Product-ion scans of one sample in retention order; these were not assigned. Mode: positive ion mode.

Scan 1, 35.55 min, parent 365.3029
m/z, rel. int.
123.0682, 7.7
165.0995, 12.3
185.1754, 6.9
193.1845, 7.6
225.2221, 8.0
229.2246, 8.4
295.3315, 6.7
319.3429, 8.4
329.3040, 21.9
347.3140, 100.0

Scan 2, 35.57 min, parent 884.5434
m/z, rel. int.
538.4784, 16.0
560.4522, 19.7
661.6765, 16.0
699.7197, 17.5
797.6595, 100.0
799.2107, 22.1
825.5303, 35.2
826.6213, 16.4
848.5073, 33.6
866.7027, 43.6

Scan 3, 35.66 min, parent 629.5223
m/z, rel. int.
363.2741, 1.6
431.3365, 18.0
461.3348, 2.3
475.3992, 8.0
487.3998, 2.3
517.3972, 34.3
543.4613, 7.0
557.4779, 1.0
614.4985, 2.0
629.5223, 100.0

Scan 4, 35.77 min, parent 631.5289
m/z, rel. int.
432.3401, 3.9
433.3434, 2.5
476.4041, 2.4
477.4026, 1.2
517.3970, 1.5
518.4005, 11.5
519.4035, 12.3
544.4658, 1.7
545.4691, 2.6
631.5295, 100.0

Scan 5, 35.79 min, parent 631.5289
m/z, rel. int.
432.3793, 21.3
433.3875, 11.9
476.4535, 10.2
477.5490, 6.5
489.5036, 7.8
517.4543, 13.6
518.4740, 68.1
519.4523, 100.0
544.4205, 14.0
545.4910, 15.9

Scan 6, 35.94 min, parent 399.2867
m/z, rel. int.
128.9815, 5.4
198.9456, 19.6
255.2085, 19.8
273.2020, 11.5
296.2650, 5.9
297.9869, 4.2
299.1234, 100.0
337.2811, 4.2
339.0957, 9.2
381.3131, 44.4

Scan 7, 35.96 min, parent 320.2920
m/z, rel. int.
190.1884, 20.0
209.1676, 33.4
210.8632, 15.8
217.0321, 16.7
234.9420, 19.9
257.1168, 21.8
260.0764, 24.7
261.1447, 26.0
302.1727, 100.0
303.1140, 94.5

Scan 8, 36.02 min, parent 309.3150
m/z, rel. int.
69.0777, 17.6
81.0496, 12.0
95.0932, 14.0
97.0694, 18.8
109.0670, 14.4
123.0826, 21.8
137.1395, 9.9
253.2599, 13.3
273.3100, 13.3
291.2616, 100.0

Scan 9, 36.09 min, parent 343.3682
m/z, rel. int.
161.1773, 8.8
213.2670, 11.1
240.2599, 30.8
243.1685, 35.2
259.2986, 10.4
287.1262, 7.4
301.2399, 36.0
311.3328, 8.5
313.1826, 17.6
325.2373, 100.0

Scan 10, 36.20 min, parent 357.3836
m/z, rel. int.
95.0830, 47.6
125.0763, 47.9
185.1353, 63.2
259.2521, 46.4
265.2769, 49.2
283.1348, 100.0
298.1657, 69.9
301.3768, 48.0
315.3616, 76.8
341.3103, 77.9

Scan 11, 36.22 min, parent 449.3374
m/z, rel. int.
123.0306, 10.2
337.3412, 10.2
347.4132, 9.1
349.3232, 11.8
389.2485, 13.4
403.3441, 9.9
404.3716, 9.9
405.4391, 7.4
431.4084, 100.0
432.8859, 13.4

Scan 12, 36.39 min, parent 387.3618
m/z, rel. int.
85.0877, 10.8
207.2440, 8.6
219.2332, 10.7
221.1977, 10.3
233.1926, 26.7
257.2236, 8.5
275.2751, 13.9
287.3335, 30.1
369.4215, 100.0
387.3577, 13.7

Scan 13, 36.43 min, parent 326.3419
m/z, rel. int.
174.9825, 12.5
240.2280, 13.2
250.9831, 100.0
257.3091, 9.2
266.1161, 11.4
266.9374, 14.2
291.3366, 12.3
293.1821, 10.6
308.3427, 40.1
309.2871, 55.3

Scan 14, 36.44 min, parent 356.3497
m/z, rel. int.
95.0854, 2.6
97.1009, 1.8
109.1012, 1.7
123.1165, 1.5
277.2890, 1.4
286.0109, 1.3
295.3012, 2.6
338.3417, 15.4
339.3257, 37.9
356.3523, 100.0

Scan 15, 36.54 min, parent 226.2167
m/z, rel. int.
86.0818, 41.5
100.1216, 33.7
128.9722, 10.6
166.1055, 83.3
167.1882, 31.3
180.1546, 21.8
184.1945, 8.2
191.2477, 9.2
193.2418, 15.7
208.1220, 100.0

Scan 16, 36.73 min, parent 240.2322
m/z, rel. int.
86.1214, 56.2
100.1301, 53.8
152.1268, 30.7
155.1786, 25.5
180.1782, 35.7
195.1189, 72.5
198.0921, 23.8
212.2586, 34.4
222.1304, 49.2
223.1760, 100.0

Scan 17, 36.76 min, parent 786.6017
m/z, rel. int.
183.9783, 100.0
184.9164, 2.7
431.4256, 2.8
601.6903, 21.0
726.6263, 5.9
727.5325, 2.9
728.7205, 3.0
751.4389, 2.7
768.5468, 10.0
769.4492, 11.2

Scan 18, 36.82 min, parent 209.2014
m/z, rel. int.
95.0218, 5.9
100.1233, 11.5
151.0826, 11.4
153.1370, 23.9
165.1601, 13.4
167.1599, 20.3
181.2283, 9.0
182.1260, 26.4
191.2135, 100.0
192.0426, 21.5

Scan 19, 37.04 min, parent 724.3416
m/z, rel. int.
599.8088, 49.3
600.6511, 53.2
626.6005, 37.9
637.6248, 57.4
639.4661, 31.7
664.5841, 47.7
665.9808, 40.3
666.6071, 39.9
706.3758, 100.0
707.8101, 55.4

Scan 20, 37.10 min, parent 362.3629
m/z, rel. int.
97.0262, 19.5
171.9920, 24.8
219.0641, 21.6
270.3279, 19.1
287.2726, 26.8
293.2173, 20.4
302.0898, 18.1
320.1960, 25.2
344.2640, 62.5
345.3841, 100.0

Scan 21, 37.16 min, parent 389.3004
m/z, rel. int.
133.0350, 27.3
177.2020, 22.1
215.2751, 24.9
270.2263, 37.7
305.2076, 47.6
331.1718, 26.1
344.9212, 40.7
364.0787, 24.2
372.3789, 100.0
381.2527, 45.8

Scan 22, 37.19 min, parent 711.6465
m/z, rel. int.
367.1676, 60.0
491.3826, 25.6
587.5974, 92.2
651.8159, 29.3
652.6958, 72.9
653.5133, 49.1
666.6802, 30.5
693.7770, 100.0
694.6141, 70.2
703.7653, 57.2

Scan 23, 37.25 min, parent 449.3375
m/z, rel. int.
335.1948, 9.1
365.2852, 10.5
371.3208, 10.8
389.4385, 66.1
393.2285, 9.1
404.3465, 16.7
413.4811, 7.8
431.4328, 100.0
432.4900, 16.5
433.2841, 9.4

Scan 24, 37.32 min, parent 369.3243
m/z, rel. int.
112.0759, 10.5
119.1526, 2.1
128.9523, 2.5
140.9167, 2.1
183.1461, 2.2
211.0713, 2.5
295.2861, 2.4
327.0789, 8.6
351.3450, 75.9
369.3237, 100.0

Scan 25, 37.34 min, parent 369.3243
m/z, rel. int.
237.2293, 2.3
243.2012, 2.9
295.2346, 4.0
311.2206, 2.7
327.1667, 2.7
333.3560, 2.2
351.3721, 100.0

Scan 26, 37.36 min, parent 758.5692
m/z, rel. int.
183.9813, 100.0
281.1190, 9.2
282.0337, 5.5
299.0662, 5.2
429.2244, 8.2
503.2210, 18.1
504.0981, 5.9
573.5869, 6.1
699.4861, 10.2
741.5269, 4.2

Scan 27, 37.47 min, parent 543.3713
m/z, rel. int.
482.2711, 19.5
483.2487, 16.4
484.5876, 16.7
485.4406, 22.3
487.3701, 21.7
496.4088, 41.2
508.4302, 44.3
525.4712, 100.0
526.3386, 95.4
534.6761, 21.3

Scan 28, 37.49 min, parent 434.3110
m/z, rel. int.
233.1945, 14.1
311.2351, 100.0
322.0061, 17.3
323.0304, 54.2
324.0354, 18.5
324.9881, 18.1
349.0667, 22.8
350.0726, 18.4
416.4108, 47.1
417.4713, 46.6

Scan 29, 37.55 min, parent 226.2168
m/z, rel. int.
86.0910, 55.4
100.1194, 31.2
141.1301, 19.7
154.1970, 28.6
166.1452, 71.0
167.0416, 52.1
168.0055, 22.7
198.1602, 24.6
208.2427, 100.0
209.2421, 33.3

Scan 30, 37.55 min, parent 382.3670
m/z, rel. int.
93.9654, 47.8
164.9193, 57.1
232.1549, 61.0
294.0618, 51.6
298.3094, 96.4
322.3235, 71.9
327.0780, 100.0
352.3585, 70.4
364.3552, 54.1

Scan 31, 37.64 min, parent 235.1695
m/z, rel. int.
97.0024, 5.0
118.0702, 100.0
133.1700, 4.5
151.1167, 5.2
161.9334, 6.5
175.1677, 8.7
179.0071, 43.0
193.1975, 9.4
207.0867, 11.2
217.2447, 53.9

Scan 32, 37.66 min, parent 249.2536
m/z, rel. int.
118.0904, 28.3
132.0814, 100.0
133.0625, 2.8
135.8673, 2.1
161.2007, 5.8
176.1982, 5.5
191.1239, 3.6
213.1742, 3.8
231.2205, 10.1
232.2378, 3.9

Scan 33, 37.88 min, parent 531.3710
m/z, rel. int.
457.2113, 17.4
471.5248, 26.7
473.3811, 30.9
475.3937, 16.4
495.3306, 33.2
496.3721, 32.6
501.4054, 15.8
512.9988, 80.6
513.6222, 100.0
515.2328, 14.0

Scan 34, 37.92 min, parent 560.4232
m/z, rel. int.
205.0867, 23.9
442.1067, 15.1
473.4513, 42.5
475.2447, 22.0
501.3210, 23.4
515.4681, 50.0
516.3147, 18.2
541.6488, 16.4
542.5552, 100.0
543.3119, 45.1

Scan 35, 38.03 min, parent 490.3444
m/z, rel. int.
364.4395, 21.3
395.3007, 17.6
403.6766, 14.5
415.3169, 15.5
430.9962, 46.4
434.2550, 17.9
446.0815, 12.4
472.3864, 59.9
473.3814, 100.0
481.3271, 30.6

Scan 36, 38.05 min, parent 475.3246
m/z, rel. int.
306.1334, 3.6
307.1358, 3.6
361.1933, 11.6
362.1963, 65.1
363.1991, 100.0
418.2586, 25.8
419.2619, 92.3
475.3250, 24.4

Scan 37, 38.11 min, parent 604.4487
m/z, rel. int.
132.0233, 100.0
448.9265, 8.2
473.3544, 23.9
502.5097, 6.6
520.4674, 14.1
541.3902, 6.2
543.9492, 9.1
544.9868, 8.4
586.5073, 30.1
587.4437, 25.1

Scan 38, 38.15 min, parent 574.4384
m/z, rel. int.
301.1690, 100.0
311.3500, 64.3
473.4370, 11.7
475.4117, 14.2
489.2655, 10.9
516.4800, 8.6
529.5302, 17.4
555.3982, 16.2
556.4769, 35.7
557.5028, 70.5

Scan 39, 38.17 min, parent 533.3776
m/z, rel. int.
445.4729, 7.6
448.0800, 5.8
473.5093, 100.0
474.4453, 39.4
475.4257, 10.1
477.3465, 7.0
515.4438, 34.2
516.4294, 16.8
524.2718, 5.6
525.2241, 20.5

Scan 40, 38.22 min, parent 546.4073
m/z, rel. int.
417.3740, 9.1
461.2281, 7.8
473.3633, 90.5
487.2507, 12.5
488.1522, 11.8
502.1949, 7.1
514.5628, 7.8
527.9799, 8.9
528.6623, 33.3
529.5815, 100.0

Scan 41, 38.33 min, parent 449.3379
m/z, rel. int.
211.1534, 6.9
267.2713, 6.8
364.1316, 6.9
389.3835, 13.2
391.4151, 9.9
404.4265, 8.7
407.2870, 6.0
431.4357, 100.0
432.3857, 10.6
433.1496, 8.6

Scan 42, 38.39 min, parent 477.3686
m/z, rel. int.
252.1163, 9.1
268.3284, 7.8
300.2725, 9.3
349.4059, 7.5
417.3883, 13.9
419.3263, 12.6
421.3848, 12.5
459.3993, 100.0
460.3221, 55.1
468.9958, 7.6

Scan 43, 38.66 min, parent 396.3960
m/z, rel. int.
123.1575, 6.7
240.2975, 7.3
276.2318, 6.1
282.3067, 6.9
283.3450, 8.2
336.2971, 10.5
350.1859, 13.8
352.4293, 16.1
378.3967, 100.0
379.4575, 34.4

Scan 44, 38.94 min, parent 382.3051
m/z, rel. int.
137.1456, 5.6
247.2797, 4.3
286.3065, 4.3
297.0679, 8.1
322.3422, 6.9
327.0722, 4.3
347.3190, 4.6
364.4511, 100.0
365.4427, 20.3
373.9823, 4.8

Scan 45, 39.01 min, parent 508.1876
m/z, rel. int.
237.0842, 31.9
311.1325, 4.2
459.2072, 100.0
489.4902, 3.6
490.4977, 29.1
491.5652, 6.7

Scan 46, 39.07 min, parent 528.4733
m/z, rel. int.
367.2978, 21.4
403.3499, 17.0
468.2750, 25.8
470.5732, 46.1
473.4156, 27.5
483.5795, 35.8
493.3103, 25.6
510.4157, 93.0
511.5607, 100.0
520.1090, 30.2

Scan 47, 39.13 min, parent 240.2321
m/z, rel. int.
86.1007, 17.2
111.0293, 7.0
142.1848, 6.8
149.1815, 7.6
181.2075, 32.6
184.1180, 5.7
195.1929, 10.1
198.1212, 8.3
205.1305, 53.9
223.2181, 100.0

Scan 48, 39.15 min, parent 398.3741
m/z, rel. int.
128.0663, 19.4
140.0217, 6.8
299.3010, 100.0
300.2509, 11.9
314.3058, 7.4
339.3650, 6.6
343.3136, 7.7
355.0388, 11.3
381.3817, 45.7
390.0455, 7.2

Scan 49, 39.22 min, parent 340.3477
m/z, rel. int.
135.0543, 2.1
164.1350, 2.1
185.1348, 2.1
213.2237, 2.5
228.1801, 2.1
256.2190, 3.6
284.3437, 2.7
305.3223, 45.6
322.3189, 11.5
323.3232, 100.0

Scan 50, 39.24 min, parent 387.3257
m/z, rel. int.
149.0905, 5.1
173.1193, 10.1
201.0832, 100.0
219.1141, 10.3
261.2077, 5.1
329.2679, 6.7
331.1012, 5.2
352.3377, 8.3
369.3649, 33.7
370.4341, 63.0

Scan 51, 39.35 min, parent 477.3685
m/z, rel. int.
268.3209, 16.5
358.3090, 7.7
389.2007, 10.1
419.4206, 8.9
421.4079, 20.9
435.3573, 15.5
441.4618, 12.0
459.4227, 100.0
460.3694, 25.2
469.3594, 9.2

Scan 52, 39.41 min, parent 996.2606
m/z, rel. int.
340.0570, 13.0
496.3671, 2.1
622.3217, 100.0
638.9205, 2.2
640.3792, 74.0
911.3535, 3.4
952.6321, 3.8
965.5279, 2.6
977.9645, 2.7
979.1388, 8.4

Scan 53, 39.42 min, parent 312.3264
m/z, rel. int.
119.9050, 0.9
127.8826, 0.9
128.9533, 5.1
135.0440, 1.4
138.9917, 2.3
171.8707, 0.9
213.8484, 1.4
253.8908, 8.2
294.3170, 1.7
312.3257, 100.0

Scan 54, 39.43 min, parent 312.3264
m/z, rel. int.
110.9948, 15.9
128.9413, 14.5
185.1453, 19.3
253.2105, 33.3
253.9429, 22.3
257.2768, 21.3
267.2724, 23.7
283.1240, 13.8
294.3073, 100.0
295.2391, 59.8

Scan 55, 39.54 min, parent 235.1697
m/z, rel. int.
118.0679, 100.0
123.0952, 4.1
149.0893, 3.5
164.9738, 9.0
175.2116, 3.4
179.2067, 13.0
189.1975, 6.0
193.1653, 9.2
207.1952, 6.6
217.1386, 40.1

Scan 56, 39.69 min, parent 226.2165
m/z, rel. int.
136.1134, 25.1
140.1495, 38.5
141.1562, 45.9
149.1085, 23.9
167.0835, 100.0
169.2053, 63.6
178.1459, 23.6
184.2017, 61.6
185.1602, 31.1
197.1176, 26.3

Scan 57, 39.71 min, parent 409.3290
m/z, rel. int.
151.0621, 19.1
193.2343, 4.5
343.3736, 5.2
349.4294, 14.0
351.2578, 7.4
353.2718, 4.4
365.4135, 8.7
373.4542, 13.9
391.3729, 100.0
392.3893, 8.7

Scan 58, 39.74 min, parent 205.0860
m/z, rel. int.
114.0889, 16.9
135.1170, 27.3
149.0985, 17.4
149.1332, 22.1
162.9294, 52.3
164.9207, 100.0
177.1289, 17.8
181.1507, 15.6
186.8141, 20.5
187.9253, 42.3

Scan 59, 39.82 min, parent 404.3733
m/z, rel. int.
121.0446, 37.1
128.9536, 100.0
170.1691, 36.0
184.2159, 37.9
200.1872, 43.7
210.8954, 40.9
211.2713, 37.6
316.9634, 35.2
375.9095, 39.2

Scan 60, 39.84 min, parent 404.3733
m/z, rel. int.
246.0910, 9.0
270.1539, 9.2
315.3129, 10.0
319.9427, 14.8
341.0765, 9.7
345.1145, 9.6
346.8985, 12.5
368.6585, 13.9
386.2958, 56.0
387.3757, 100.0

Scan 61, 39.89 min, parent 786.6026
m/z, rel. int.
184.0020, 100.0
504.4231, 2.7
522.4939, 4.1
601.0715, 3.1
601.7593, 20.2
643.5146, 3.2
727.6341, 3.0
743.7074, 4.2
756.7698, 3.7
768.7768, 13.2

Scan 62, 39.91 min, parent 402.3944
m/z, rel. int.
97.0294, 27.0
114.9885, 100.0
123.0242, 13.5
125.1351, 15.5
201.2152, 16.4
283.3289, 75.6
317.1924, 21.8
327.3084, 18.6
342.2940, 15.2
385.3571, 96.5

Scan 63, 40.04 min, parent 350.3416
m/z, rel. int.
86.1177, 33.9
182.2298, 43.9
210.1447, 37.8
266.2227, 69.4
290.1651, 34.5
291.1952, 36.8
293.2225, 46.5
322.3202, 44.6
332.3747, 100.0
333.3703, 78.9

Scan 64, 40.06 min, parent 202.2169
m/z, rel. int.
116.1012, 39.6
140.1531, 7.2
142.1645, 100.0
148.9927, 16.4
150.0253, 17.2
160.0069, 10.3
175.0509, 5.7
184.1427, 79.3
185.2050, 31.0
187.0302, 5.9

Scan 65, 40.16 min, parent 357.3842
m/z, rel. int.
137.0556, 24.2
227.1716, 30.3
269.1760, 29.9
283.2578, 53.6
297.3366, 60.0
301.3704, 65.5
315.1922, 23.5
339.4197, 100.0
341.7380, 46.1
348.2775, 49.4

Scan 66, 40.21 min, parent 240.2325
m/z, rel. int.
86.1073, 27.4
141.1101, 13.8
166.1950, 17.0
168.9691, 30.0
180.2117, 19.6
181.0255, 11.8
195.1850, 22.0
207.1297, 19.6
222.2007, 65.4
223.1663, 100.0

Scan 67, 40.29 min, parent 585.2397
m/z, rel. int.
211.1000, 21.9
340.0619, 15.2
565.9197, 2.5
566.8835, 6.1
568.1854, 100.0

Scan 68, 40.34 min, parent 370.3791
m/z, rel. int.
111.0940, 5.1
128.9507, 11.8
147.0610, 3.5
149.0563, 3.3
241.2350, 9.1
259.1951, 32.2
281.2261, 4.0
283.1924, 11.6
353.4054, 100.0
355.0423, 18.4

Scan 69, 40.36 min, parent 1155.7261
m/z, rel. int.
541.0102, 13.6
864.8571, 11.1
866.7978, 23.7
874.6583, 4.8
1097.6221, 8.2
1102.5647, 7.5
1119.7190, 7.9
1155.7174, 100.0

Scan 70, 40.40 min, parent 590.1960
m/z, rel. int.
374.2614, 8.7
408.2358, 5.9
444.4777, 7.9
505.1318, 7.5
513.6210, 9.8
530.4014, 11.8
532.5396, 12.0
571.6019, 15.5
572.5492, 32.2
573.5016, 100.0

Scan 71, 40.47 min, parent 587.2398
m/z, rel. int.
211.1500, 19.3
213.1837, 5.6
340.1806, 4.1
341.0426, 4.3
342.1682, 8.6
529.5262, 2.4
568.4001, 3.6
569.5294, 32.5
570.2771, 100.0

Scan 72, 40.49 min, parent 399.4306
m/z, rel. int.
128.9949, 8.5
199.0940, 11.4
255.1405, 61.9
273.2416, 21.6
299.1858, 100.0
300.2334, 5.5
311.2929, 12.7
357.3899, 5.0
381.3212, 35.4
382.4213, 8.8

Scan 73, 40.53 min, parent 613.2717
m/z, rel. int.
356.2199, 39.6
357.0877, 49.6
358.2323, 41.6
528.6948, 21.0
552.6784, 16.6
555.5231, 33.7
578.6506, 18.0
594.9103, 25.5
595.6180, 100.0
596.4581, 31.3

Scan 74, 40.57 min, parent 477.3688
m/z, rel. int.
417.2536, 25.0
419.4343, 28.5
420.3727, 8.8
421.4296, 16.8
432.3064, 22.4
433.2506, 7.5
435.4307, 12.7
449.5244, 8.4
459.4676, 100.0
460.3789, 68.8

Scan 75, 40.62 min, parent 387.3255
m/z, rel. int.
145.1072, 2.3
173.1738, 9.7
201.1163, 100.0
202.1680, 3.2
219.2181, 8.3
295.3579, 4.1
303.2740, 2.5
331.2792, 19.1
369.4249, 16.9
370.4161, 5.5

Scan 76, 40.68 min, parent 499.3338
m/z, rel. int.
387.2079, 14.2
443.2706, 100.0
499.3331, 15.1

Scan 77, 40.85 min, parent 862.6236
m/z, rel. int.
520.5545, 45.1
538.6643, 9.3
655.7253, 4.2
677.8627, 3.2
774.4065, 10.2
775.7367, 8.6
776.5992, 4.2
803.6070, 11.2
844.7156, 100.0
845.8017, 3.8

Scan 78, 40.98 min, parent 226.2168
m/z, rel. int.
72.0873, 17.0
100.1357, 24.1
141.1508, 21.1
155.1348, 18.0
165.9496, 60.2
167.1942, 46.1
168.1749, 12.3
180.0219, 12.4
194.2411, 19.1
208.1476, 100.0

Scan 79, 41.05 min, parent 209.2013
m/z, rel. int.
95.0931, 8.9
100.1022, 7.9
135.0232, 10.6
139.0442, 13.0
149.0689, 20.2
152.0827, 7.3
153.1035, 11.3
167.0947, 7.9
182.1753, 13.7
191.1949, 100.0

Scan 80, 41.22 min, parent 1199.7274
m/z, rel. int.
336.3028, 12.3
794.3437, 12.0
885.9653, 14.4
886.9013, 30.1
907.9336, 11.4
1000.9185, 16.1
1101.1710, 11.4
1117.5714, 15.3
1139.9648, 12.4
1181.8907, 100.0

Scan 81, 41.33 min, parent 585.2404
m/z, rel. int.
211.2275, 24.5
340.0633, 10.5
525.4520, 8.5
527.4675, 27.7
541.0569, 14.7
541.9286, 11.3
549.6699, 8.5
566.5243, 17.1
567.6981, 54.7
568.3516, 100.0

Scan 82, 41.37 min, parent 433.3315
m/z, rel. int.
85.0618, 37.4
127.0851, 59.0
141.1397, 41.2
275.1303, 65.2
289.2700, 36.9
293.1621, 100.0
307.2180, 90.2
321.0073, 56.7
322.9872, 57.6
415.3943, 76.3

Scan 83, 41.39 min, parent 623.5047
m/z, rel. int.
267.1914, 6.0
269.2029, 3.0
337.2750, 32.3
339.2815, 100.0
538.7308, 4.1
549.4853, 2.8
567.4467, 5.6
605.5886, 11.2
606.6061, 5.8
615.0872, 9.3

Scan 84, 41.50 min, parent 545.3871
m/z, rel. int.
459.7381, 34.9
461.1315, 25.7
485.4339, 21.7
487.4636, 38.3
489.4672, 19.5
500.4718, 34.2
501.3493, 21.9
509.3995, 18.4
527.5091, 100.0
528.5263, 29.1

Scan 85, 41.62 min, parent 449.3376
m/z, rel. int.
313.3138, 8.5
341.3299, 11.5
365.3121, 8.4
376.4520, 9.8
389.3804, 16.3
391.4561, 13.3
393.3394, 15.8
419.3557, 10.6
431.5137, 100.0
432.2743, 17.3

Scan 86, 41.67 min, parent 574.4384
m/z, rel. int.
313.2443, 19.2
339.3604, 13.7
340.4001, 14.1
469.4041, 18.5
487.3902, 34.7
517.5462, 31.0
530.2923, 27.0
539.5945, 13.7
556.4470, 100.0
557.4372, 41.5

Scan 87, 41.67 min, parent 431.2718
m/z, rel. int.
98.9839, 18.9
149.0230, 2.8
208.9530, 6.0
210.9498, 2.5
311.2941, 3.2
319.1457, 16.5
375.2078, 100.0
431.2716, 9.8

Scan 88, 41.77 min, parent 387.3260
m/z, rel. int.
173.1036, 8.1
201.1703, 100.0
202.1471, 2.1
219.1348, 8.4
327.3581, 2.2
343.1744, 2.2
351.4229, 2.3
369.4157, 15.4

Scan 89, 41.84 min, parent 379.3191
m/z, rel. int.
123.0605, 9.2
193.1926, 10.2
211.1345, 7.0
239.2369, 19.5
267.2321, 11.1
305.3693, 6.6
319.2564, 12.4
321.2471, 10.1
343.4101, 19.3
361.3475, 100.0

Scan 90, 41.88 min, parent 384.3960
m/z, rel. int.
154.0754, 7.6
185.1903, 9.8
266.2635, 7.7
281.2628, 8.7
298.8508, 8.9
310.3356, 46.4
322.0260, 8.9
327.1431, 9.3
339.2722, 7.6
366.3324, 100.0

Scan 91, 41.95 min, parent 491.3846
m/z, rel. int.
178.9563, 13.3
270.3351, 21.0
403.3391, 14.0
431.4536, 23.2
433.4124, 38.5
435.4246, 16.3
449.3862, 11.6
473.4424, 100.0
474.4810, 40.1
483.0843, 26.6

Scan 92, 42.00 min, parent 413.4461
m/z, rel. int.
171.0051, 10.0
189.0157, 15.7
301.1407, 100.0
302.1447, 12.4
306.3458, 2.1
368.3315, 2.3

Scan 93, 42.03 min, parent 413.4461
m/z, rel. int.
269.2744, 31.4
301.2195, 100.0
302.2259, 30.2
325.3327, 9.8
329.0438, 16.8
352.8355, 9.5
378.3310, 11.0
385.4073, 10.1
395.3784, 78.8
396.3128, 25.1

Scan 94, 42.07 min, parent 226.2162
m/z, rel. int.
72.0985, 12.4
100.1391, 23.9
138.1615, 9.0
141.1378, 15.4
155.1894, 11.1
166.1164, 100.0
167.1446, 52.4
168.1843, 9.5
184.1596, 20.4
192.9128, 17.6

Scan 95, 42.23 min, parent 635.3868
m/z, rel. int.
161.0961, 3.4
345.1243, 14.6
373.1588, 4.4
401.1872, 93.0
429.2193, 9.0
457.2504, 100.0
513.3161, 2.3
523.2615, 19.5
579.3234, 30.6
635.3864, 12.6

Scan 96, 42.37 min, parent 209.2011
m/z, rel. int.
109.1305, 17.9
135.0788, 21.6
139.1748, 11.0
149.0408, 21.7
163.1415, 22.1
167.0549, 23.8
167.9790, 24.2
181.1457, 14.3
182.1704, 26.7
191.1064, 100.0

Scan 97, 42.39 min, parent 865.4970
m/z, rel. int.
463.2639, 57.4
464.3075, 8.0
481.2058, 3.1
509.2684, 100.0
510.2821, 15.1
511.3258, 3.4
527.3250, 9.5
780.6320, 9.2
806.7649, 19.7
847.6702, 6.7

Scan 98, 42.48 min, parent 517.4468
m/z, rel. int.
363.3441, 14.0
405.3520, 100.0
445.5366, 3.9
502.4721, 13.0

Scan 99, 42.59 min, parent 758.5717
m/z, rel. int.
184.0611, 100.0
281.0776, 14.0
298.9835, 4.1
429.2576, 8.4
503.2801, 16.9
573.5881, 68.4
673.3615, 5.0
699.5536, 7.7
740.5757, 6.5
741.6929, 5.1

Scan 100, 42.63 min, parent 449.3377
m/z, rel. int.
347.3969, 8.1
363.6537, 7.8
365.4346, 9.6
389.3291, 16.5
391.4165, 9.5
404.4695, 7.4
407.3099, 8.6
431.4094, 100.0
432.4528, 13.4
433.1948, 7.3

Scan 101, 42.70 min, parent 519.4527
m/z, rel. int.
364.4258, 18.9
365.4464, 23.9
405.4801, 13.1
406.3457, 66.3
407.3607, 100.0
501.4739, 20.8
502.4911, 7.1
503.4517, 6.7
504.5727, 19.4
511.1034, 6.1

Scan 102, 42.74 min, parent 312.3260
m/z, rel. int.
95.0770, 4.1
137.0620, 3.6
226.9919, 4.5
239.2399, 5.5
240.1410, 6.3
252.2698, 6.5
276.1986, 4.0
294.2031, 14.4
295.2014, 12.5
312.3240, 100.0

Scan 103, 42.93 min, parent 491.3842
m/z, rel. int.
270.2921, 13.0
417.4445, 13.7
431.3484, 17.8
432.7200, 13.0
433.4478, 20.9
435.2341, 10.4
445.4742, 10.3
446.4913, 20.6
473.4464, 100.0
474.4092, 22.9

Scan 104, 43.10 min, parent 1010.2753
m/z, rel. int.
340.0900, 11.7
608.3090, 3.6
636.3271, 100.0
652.5204, 2.1
654.2867, 69.2
925.6317, 2.0
991.6424, 2.3
993.4518, 3.7

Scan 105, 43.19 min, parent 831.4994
m/z, rel. int.
264.9843, 5.1
282.9360, 100.0
549.5563, 31.8
571.5515, 37.9
575.3785, 6.2
589.5159, 5.8
646.6016, 3.8
772.6426, 6.2
814.0387, 3.3
814.7043, 2.8

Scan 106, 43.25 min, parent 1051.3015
m/z, rel. int.
647.2258, 81.3
665.2658, 40.4
668.3714, 50.6
771.0707, 46.7
793.4582, 43.3
809.9072, 49.0
966.6763, 100.0
993.9705, 59.0
1007.7533, 63.4
1033.7347, 54.2

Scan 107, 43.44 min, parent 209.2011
m/z, rel. int.
111.1361, 8.8
121.0332, 28.6
135.1800, 9.8
147.0924, 9.8
149.0891, 20.4
163.2095, 14.7
177.1077, 12.8
182.1802, 43.3
191.2155, 100.0
193.1875, 15.7

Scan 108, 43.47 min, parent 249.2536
m/z, rel. int.
118.0586, 24.0
132.0826, 100.0
161.0902, 6.3
176.1204, 6.1
193.2270, 2.4
207.1496, 2.4
231.2146, 12.5
232.0677, 3.4

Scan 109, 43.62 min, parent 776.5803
m/z, rel. int.
184.0138, 100.0
512.5238, 2.1
591.7238, 25.8
652.7312, 4.7
689.5808, 7.4
690.4686, 2.2
725.5121, 2.2
732.6596, 2.5
758.7704, 21.4
759.7503, 4.2

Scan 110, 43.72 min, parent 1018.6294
m/z, rel. int.
856.6949, 100.0
857.7688, 47.8

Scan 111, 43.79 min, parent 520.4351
m/z, rel. int.
388.2718, 9.0
435.2287, 10.6
436.1743, 13.5
460.3535, 16.9
462.3804, 8.1
475.5615, 10.1
478.4949, 8.5
502.6096, 78.1
503.5625, 100.0
512.2117, 13.0

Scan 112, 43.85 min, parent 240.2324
m/z, rel. int.
86.0943, 21.7
100.0066, 68.1
155.1449, 30.0
166.0925, 27.7
180.1257, 39.3
181.1992, 45.6
194.2092, 22.6
195.1387, 59.2
222.1658, 100.0
223.0694, 36.9

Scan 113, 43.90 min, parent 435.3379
m/z, rel. int.
127.1000, 56.4
141.0171, 34.3
142.1440, 26.4
276.2480, 34.4
277.1644, 57.7
290.1185, 30.3
291.2234, 38.7
322.8998, 36.5
377.4260, 55.2
417.4068, 100.0

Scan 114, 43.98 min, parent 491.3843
m/z, rel. int.
211.2531, 33.2
403.4655, 38.4
407.7321, 49.8
415.4199, 46.1
417.4884, 50.8
431.6888, 47.4
433.4638, 98.2
446.4861, 100.0
455.5530, 62.0
482.8732, 92.8

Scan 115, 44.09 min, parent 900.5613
m/z, rel. int.
311.3213, 35.4
627.7648, 44.3
683.8665, 30.5
715.7668, 100.0
767.0242, 25.1
780.6871, 34.4
813.7280, 29.7
815.6489, 22.7
841.3434, 49.4
842.6877, 39.3

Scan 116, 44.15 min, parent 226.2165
m/z, rel. int.
100.0924, 15.8
126.0469, 6.5
136.1731, 6.6
141.1319, 14.4
150.1495, 15.8
166.1416, 54.7
167.1828, 34.5
184.0966, 24.5
192.2390, 22.4
208.1836, 100.0

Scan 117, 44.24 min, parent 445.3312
m/z, rel. int.
139.1115, 42.7
141.0923, 23.8
149.0605, 6.0
287.2217, 14.5
289.2097, 27.4
305.1670, 8.2
307.2376, 59.9
401.0508, 7.0
428.5018, 13.8
429.3063, 100.0

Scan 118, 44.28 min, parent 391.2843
m/z, rel. int.
71.0702, 12.3
113.0506, 24.0
148.9815, 100.0
167.0022, 19.9
261.1555, 15.4
279.1652, 93.9
373.4540, 6.8

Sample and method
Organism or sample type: Homo sapiens
MS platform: LTQ Orbitrap Velos
Study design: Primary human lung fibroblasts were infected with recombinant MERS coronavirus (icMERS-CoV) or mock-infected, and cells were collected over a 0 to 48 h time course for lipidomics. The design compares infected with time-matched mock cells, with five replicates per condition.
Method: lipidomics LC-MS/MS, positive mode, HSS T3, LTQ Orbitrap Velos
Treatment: mock infection (no virus)
Time: 36 h
Material: primary lung fibroblasts
Dataset: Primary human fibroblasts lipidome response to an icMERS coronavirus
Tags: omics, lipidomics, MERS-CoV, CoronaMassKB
